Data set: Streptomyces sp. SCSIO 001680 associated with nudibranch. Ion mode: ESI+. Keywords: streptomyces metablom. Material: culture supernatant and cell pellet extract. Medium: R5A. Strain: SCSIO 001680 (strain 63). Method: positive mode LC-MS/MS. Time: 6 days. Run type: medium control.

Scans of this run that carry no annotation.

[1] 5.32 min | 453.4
m/e | Height
100.2 | 458
128.1 | 49
182.2 | 188
210.2 | 336
226.2 | 128
326.3 | 88
453.4 | 1000

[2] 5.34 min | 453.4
m/e | Height
83.2 | 31
100.2 | 501
111.1 | 35
117.2 | 23
128.1 | 46
182.2 | 228
210.2 | 384
226.2 | 105
326.3 | 70
435.3 | 50
453.4 | 1000

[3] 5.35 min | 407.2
m/e | Height
86.2 | 263
100.2 | 68
128.2 | 948
174.2 | 43
230.2 | 112
245.2 | 217
287.2 | 1000
407.2 | 193

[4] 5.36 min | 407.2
m/e | Height
86.2 | 274
128.2 | 1000
164.2 | 38
287.2 | 727
407.2 | 165

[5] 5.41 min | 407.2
m/e | Height
86.2 | 295
128.2 | 1000
174.2 | 46
230.2 | 168
287.2 | 823
407.2 | 200

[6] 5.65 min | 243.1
m/e | Height
103.1 | 35
145.1 | 94
172.1 | 424
198.1 | 440
243.1 | 1000

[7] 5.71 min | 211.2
m/e | Height
154.1 | 27
182.1 | 991
211.2 | 1000

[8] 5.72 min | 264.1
m/e | Height
182.1 | 31
215.1 | 447
246.1 | 1000
264.1 | 252

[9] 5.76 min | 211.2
m/e | Height
105.1 | 40
169.1 | 38
182.1 | 996
211.2 | 1000

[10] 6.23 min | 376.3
m/e | Height
126.1 | 53
209.2 | 184
292.2 | 199
376.3 | 1000

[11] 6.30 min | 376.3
m/e | Height
125.1 | 34
209.2 | 171
292.2 | 172
376.3 | 1000

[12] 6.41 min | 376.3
m/e | Height
125.1 | 53
209.2 | 182
292.2 | 199
302.2 | 170
376.3 | 1000

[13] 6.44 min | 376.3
m/e | Height
125.1 | 39
209.2 | 159
292.2 | 193
302.2 | 137
376.3 | 1000

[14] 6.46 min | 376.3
m/e | Height
125.1 | 35
209.2 | 159
292.2 | 168
376.3 | 1000

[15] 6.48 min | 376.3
m/e | Height
126.1 | 40
209.2 | 187
218.2 | 118
292.2 | 250
302.2 | 140
376.3 | 1000

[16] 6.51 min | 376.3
m/e | Height
126.1 | 40
209.2 | 176
292.2 | 154
302.2 | 140
376.3 | 1000

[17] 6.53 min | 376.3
m/e | Height
125.1 | 28
209.2 | 143
292.2 | 169
376.3 | 1000

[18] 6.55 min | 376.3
m/e | Height
126.1 | 45
209.2 | 178
218.2 | 105
275.2 | 101
292.2 | 210
302.2 | 169
376.3 | 1000

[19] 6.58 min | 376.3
m/e | Height
209.2 | 147
218.2 | 60
292.2 | 188
302.2 | 124
376.3 | 1000

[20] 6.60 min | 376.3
m/e | Height
126.1 | 37
209.2 | 163
275.2 | 89
292.2 | 165
302.2 | 107
376.3 | 1000

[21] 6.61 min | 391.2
m/e | Height
177.1 | 1000
207.1 | 351
283.2 | 504
359.2 | 71
376.3 | 30

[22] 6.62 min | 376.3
m/e | Height
209.2 | 137
292.2 | 170
302.2 | 150
376.3 | 1000

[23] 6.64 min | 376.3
m/e | Height
125.1 | 44
209.2 | 205
218.2 | 91
275.2 | 122
292.2 | 229
302.2 | 156
376.3 | 1000

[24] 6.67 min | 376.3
m/e | Height
125.1 | 36
209.2 | 143
292.2 | 177
376.3 | 1000

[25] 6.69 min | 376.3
m/e | Height
125.1 | 35
209.2 | 131
218.2 | 80
275.2 | 86
292.2 | 149
302.2 | 148
376.3 | 1000

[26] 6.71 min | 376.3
m/e | Height
125.1 | 32
209.2 | 152
275.2 | 74
292.2 | 169
302.2 | 132
376.3 | 1000

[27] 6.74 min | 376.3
m/e | Height
125.1 | 45
209.2 | 204
218.2 | 112
275.2 | 105
292.2 | 220
302.2 | 177
376.3 | 1000

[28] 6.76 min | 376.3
m/e | Height
126.1 | 45
209.2 | 180
218.2 | 86
275.2 | 86
292.2 | 217
302.2 | 196
376.3 | 1000

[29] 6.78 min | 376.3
m/e | Height
126.1 | 46
209.2 | 179
218.2 | 80
275.2 | 105
292.2 | 209
302.2 | 167
376.3 | 1000

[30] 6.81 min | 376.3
m/e | Height
125.1 | 40
209.2 | 202
218.2 | 92
275.2 | 116
292.2 | 199
302.2 | 183
376.3 | 1000

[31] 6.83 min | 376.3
m/e | Height
126.1 | 42
209.2 | 198
218.2 | 109
275.2 | 110
292.2 | 210
302.2 | 184
376.3 | 1000

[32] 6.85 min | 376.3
m/e | Height
125.1 | 47
209.2 | 183
218.2 | 91
275.2 | 106
292.2 | 217
302.2 | 204
376.3 | 1000

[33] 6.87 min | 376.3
m/e | Height
125.1 | 44
209.2 | 185
218.2 | 102
275.2 | 95
292.2 | 228
302.2 | 184
376.3 | 1000

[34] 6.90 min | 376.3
m/e | Height
125.1 | 48
209.2 | 180
218.2 | 97
275.2 | 92
292.2 | 206
302.2 | 156
376.3 | 1000

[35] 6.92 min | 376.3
m/e | Height
125.1 | 49
209.2 | 176
218.2 | 83
275.2 | 107
292.2 | 216
302.2 | 199
376.3 | 1000

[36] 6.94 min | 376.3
m/e | Height
126.1 | 38
209.2 | 188
218.2 | 103
275.2 | 105
292.2 | 193
302.2 | 152
376.3 | 1000

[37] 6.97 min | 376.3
m/e | Height
125.1 | 46
209.2 | 166
218.2 | 85
275.2 | 98
292.2 | 218
302.2 | 156
376.3 | 1000

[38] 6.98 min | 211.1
m/e | Height
70.2 | 31
123.1 | 39
169.1 | 557
193.1 | 429
211.1 | 1000

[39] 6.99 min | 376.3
m/e | Height
125.1 | 36
209.2 | 137
218.2 | 80
275.2 | 90
292.2 | 161
302.2 | 130
376.3 | 1000

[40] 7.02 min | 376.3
m/e | Height
125.1 | 39
209.2 | 161
218.2 | 84
275.2 | 75
292.2 | 169
302.2 | 151
376.3 | 1000

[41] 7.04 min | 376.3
m/e | Height
126.1 | 49
209.2 | 208
218.2 | 101
275.2 | 116
292.2 | 229
302.2 | 187
376.3 | 1000

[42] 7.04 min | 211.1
m/e | Height
115.1 | 65
142.1 | 49
167.1 | 101
169.1 | 625
193.1 | 470
211.1 | 1000

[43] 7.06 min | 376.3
m/e | Height
125.1 | 41
209.2 | 203
218.2 | 99
275.2 | 100
292.2 | 213
302.2 | 168
376.3 | 1000

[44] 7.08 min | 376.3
m/e | Height
125.1 | 34
209.2 | 213
218.2 | 80
275.2 | 100
292.2 | 213
302.2 | 179
376.3 | 1000

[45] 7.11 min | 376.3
m/e | Height
126.1 | 35
209.2 | 178
218.2 | 92
275.2 | 93
292.2 | 217
302.2 | 160
376.3 | 1000

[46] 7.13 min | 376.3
m/e | Height
125.1 | 42
209.2 | 183
218.2 | 91
275.2 | 106
292.2 | 230
302.2 | 174
376.3 | 1000

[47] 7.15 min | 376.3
m/e | Height
125.1 | 37
209.2 | 181
218.2 | 99
275.2 | 98
292.2 | 224
302.2 | 180
376.3 | 1000

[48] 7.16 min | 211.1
m/e | Height
115.1 | 25
140.1 | 26
167.1 | 119
169.1 | 479
193.1 | 444
211.1 | 1000

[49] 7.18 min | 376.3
m/e | Height
125.1 | 37
209.2 | 206
218.2 | 88
275.2 | 111
292.2 | 224
302.2 | 160
376.3 | 1000

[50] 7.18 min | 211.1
m/e | Height
115.1 | 54
167.1 | 91
169.1 | 494
193.1 | 456
211.1 | 1000

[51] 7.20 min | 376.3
m/e | Height
126.1 | 44
209.2 | 176
218.2 | 84
275.2 | 94
292.2 | 194
302.2 | 158
376.3 | 1000

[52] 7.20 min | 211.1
m/e | Height
115.1 | 35
167.1 | 80
169.1 | 477
193.1 | 437
211.1 | 1000

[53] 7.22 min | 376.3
m/e | Height
125.1 | 37
209.2 | 192
218.2 | 85
275.2 | 113
292.2 | 199
302.2 | 181
376.3 | 1000

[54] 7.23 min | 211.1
m/e | Height
115.1 | 27
167.1 | 106
169.1 | 523
193.1 | 396
211.1 | 1000

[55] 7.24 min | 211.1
m/e | Height
115.1 | 31
140.1 | 18
167.1 | 99
169.1 | 489
193.1 | 378
211.1 | 1000

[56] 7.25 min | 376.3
m/e | Height
125.1 | 29
209.2 | 143
218.2 | 78
275.2 | 72
292.2 | 163
302.2 | 148
376.3 | 1000

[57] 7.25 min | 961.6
m/e | Height
86.2 | 53
211.1 | 70
213.2 | 1000
314.2 | 74
326.2 | 46
482.3 | 47
551.3 | 85
713.4 | 46
791.4 | 51
904.5 | 142
961.6 | 524

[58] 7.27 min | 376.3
m/e | Height
125.1 | 46
209.2 | 178
218.2 | 85
275.2 | 112
292.2 | 211
302.2 | 170
376.3 | 1000

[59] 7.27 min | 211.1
m/e | Height
140.1 | 33
167.1 | 97
169.1 | 552
193.1 | 452
211.1 | 1000

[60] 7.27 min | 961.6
m/e | Height
70.2 | 40
86.2 | 52
213.2 | 1000
314.2 | 70
551.3 | 56
791.4 | 46
904.5 | 130
961.5 | 526

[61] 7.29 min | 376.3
m/e | Height
125.1 | 40
209.2 | 173
218.2 | 87
275.2 | 93
292.2 | 211
302.2 | 188
376.3 | 1000

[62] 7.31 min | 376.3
m/e | Height
125.1 | 42
209.2 | 188
218.2 | 87
275.2 | 98
292.2 | 209
302.2 | 171
376.3 | 1000

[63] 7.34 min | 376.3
m/e | Height
126.1 | 34
209.2 | 214
218.2 | 96
275.2 | 104
292.2 | 235
302.2 | 184
376.3 | 1000

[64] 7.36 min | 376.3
m/e | Height
108.1 | 6
125.1 | 37
209.2 | 167
218.2 | 78
275.2 | 94
292.2 | 188
302.2 | 169
376.3 | 1000

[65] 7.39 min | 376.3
m/e | Height
125.1 | 41
209.2 | 179
218.2 | 89
275.2 | 100
292.2 | 193
302.2 | 166
376.3 | 1000

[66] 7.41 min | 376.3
m/e | Height
125.1 | 39
209.2 | 196
218.2 | 89
275.2 | 107
292.2 | 198
302.2 | 161
376.3 | 1000

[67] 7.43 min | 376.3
m/e | Height
126.1 | 32
209.2 | 183
218.2 | 85
275.2 | 95
292.2 | 209
302.2 | 158
376.3 | 1000

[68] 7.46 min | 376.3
m/e | Height
125.1 | 35
209.2 | 181
218.2 | 86
275.2 | 110
292.2 | 211
302.2 | 186
376.3 | 1000

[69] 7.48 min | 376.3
m/e | Height
125.1 | 37
209.2 | 183
218.2 | 84
275.2 | 109
292.2 | 210
302.2 | 160
376.3 | 1000

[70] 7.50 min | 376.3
m/e | Height
125.1 | 36
209.2 | 178
218.2 | 83
275.2 | 89
292.2 | 193
302.2 | 167
376.3 | 1000

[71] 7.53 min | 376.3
m/e | Height
126.1 | 35
209.2 | 183
218.2 | 90
275.2 | 104
292.2 | 213
302.2 | 182
376.3 | 1000

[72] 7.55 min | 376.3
m/e | Height
125.1 | 38
209.2 | 167
218.2 | 90
275.2 | 91
292.2 | 194
302.2 | 146
376.3 | 1000

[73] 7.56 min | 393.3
m/e | Height
209.2 | 55
292.2 | 114
302.2 | 144
376.3 | 1000

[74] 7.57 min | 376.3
m/e | Height
125.1 | 31
209.2 | 173
218.2 | 82
275.2 | 95
292.2 | 193
302.2 | 158
376.3 | 1000
